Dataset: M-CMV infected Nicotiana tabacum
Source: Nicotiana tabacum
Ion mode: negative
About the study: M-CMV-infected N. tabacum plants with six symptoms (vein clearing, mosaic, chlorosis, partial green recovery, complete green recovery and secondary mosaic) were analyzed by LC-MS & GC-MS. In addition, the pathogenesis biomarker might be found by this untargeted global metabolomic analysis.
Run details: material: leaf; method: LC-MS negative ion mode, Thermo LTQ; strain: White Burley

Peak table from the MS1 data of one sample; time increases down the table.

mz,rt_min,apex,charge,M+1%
592.0,2.87,4.7e2,-,-
837.0,2.88,1.8e3,-,-
818.9,2.88,1.3e3,-,-
686.2,2.88,7.7e2,-,-
418.4,2.88,7.5e2,-,-
260.2,2.88,6.7e2,-,-
794.4,2.88,5.8e2,1,32
229.0,2.89,1.4e3,-,-
515.4,2.89,5.3e2,-,-
646.4,2.89,4.8e2,-,-
228.3,2.89,9.7e2,-,-
388.1,2.89,8.8e2,-,-
432.1,2.89,4.9e2,-,-
299.2,2.90,1.0e3,-,-
450.2,2.90,8.3e2,-,-
563.3,2.90,7.3e2,-,-
452.6,2.90,5.4e2,-,-
627.2,2.90,5.3e2,-,-
296.1,2.91,1.2e3,-,-
379.2,2.91,1.0e3,-,-
359.2,2.91,9.1e2,-,-
300.2,2.91,9.0e2,-,-
429.2,2.91,6.3e2,-,-
387.2,2.92,3.6e3,-,-
493.4,2.92,2.8e3,-,-
403.3,2.92,2.2e3,-,-
415.2,2.92,1.9e3,-,-
495.9,2.92,1.3e3,-,-
663.3,2.92,1.1e3,1,45
380.2,2.92,8.0e2,-,-
298.2,2.92,7.3e2,-,-
586.1,2.92,6.3e2,-,-
689.4,2.92,5.6e2,-,-
714.3,2.92,5.0e2,-,-
284.1,2.93,3.5e3,1,25
363.2,2.93,2.7e3,1,16
495.1,2.93,1.7e3,-,-
111.1,2.93,1.7e3,-,-
451.1,2.93,1.5e3,-,-
378.2,2.93,1.3e3,-,-
642.0,2.93,1.3e3,-,-
506.2,2.93,8.6e2,-,-
578.1,2.93,8.0e2,-,-
360.2,2.93,7.2e2,-,-
845.1,2.93,7.0e2,-,-
442.2,2.93,7.0e2,-,-
381.2,2.93,6.2e2,-,-
660.2,2.93,4.7e2,-,-
246.0,2.93,4.6e3,-,-
261.0,2.93,3.8e3,1,24
638.2,2.93,3.7e3,1,36
602.2,2.93,3.6e3,1,20
857.0,2.93,2.9e3,-,-
216.2,2.93,2.8e3,-,-
838.9,2.93,2.7e3,-,-
439.1,2.93,2.2e3,1,38
825.2,2.93,2.1e3,-,-
238.2,2.93,2.0e3,-,-
640.2,2.93,1.8e3,1,35
395.4,2.93,1.7e3,-,-
453.0,2.93,1.6e3,-,-
859.0,2.93,1.6e3,1,34
295.8,2.93,1.5e3,-,-
607.4,2.93,1.5e3,1,29
455.2,2.93,1.2e3,-,-
373.5,2.93,1.1e3,-,-
384.1,2.93,9.8e2,-,-
447.3,2.93,8.4e2,-,-
536.3,2.93,7.4e2,-,-
644.0,2.93,7.0e2,-,-
803.1,2.93,5.4e2,-,-
841.1,2.94,3.5e3,-,-
843.1,2.94,2.4e3,-,-
385.2,2.94,2.3e3,-,-
96.2,2.94,2.3e3,-,-
855.1,2.94,2.0e3,1,85
386.2,2.94,1.5e3,-,-
344.2,2.94,7.5e2,-,-
347.2,2.94,7.4e2,-,-
258.2,2.94,6.2e2,-,-
815.5,2.94,5.7e2,-,-
570.1,2.94,5.5e2,-,-
467.2,2.95,4.3e3,-,-
305.2,2.95,1.8e3,1,35
542.2,2.95,1.4e3,-,-
312.9,2.95,1.4e3,-,-
272.2,2.95,9.4e2,-,-
307.2,2.95,9.3e2,-,-
705.2,2.95,9.2e2,-,-
383.2,2.95,8.5e2,-,-
312.4,2.95,7.2e2,-,-
498.5,2.95,7.1e2,-,-
457.3,2.95,6.7e2,-,-
513.4,2.95,5.9e2,-,-
343.3,2.95,5.8e2,-,-
330.0,2.96,1.1e3,-,-
332.2,2.96,1.1e3,-,-
350.5,2.96,1.1e3,-,-
316.1,2.96,9.9e2,-,-
465.3,2.96,8.4e2,-,-
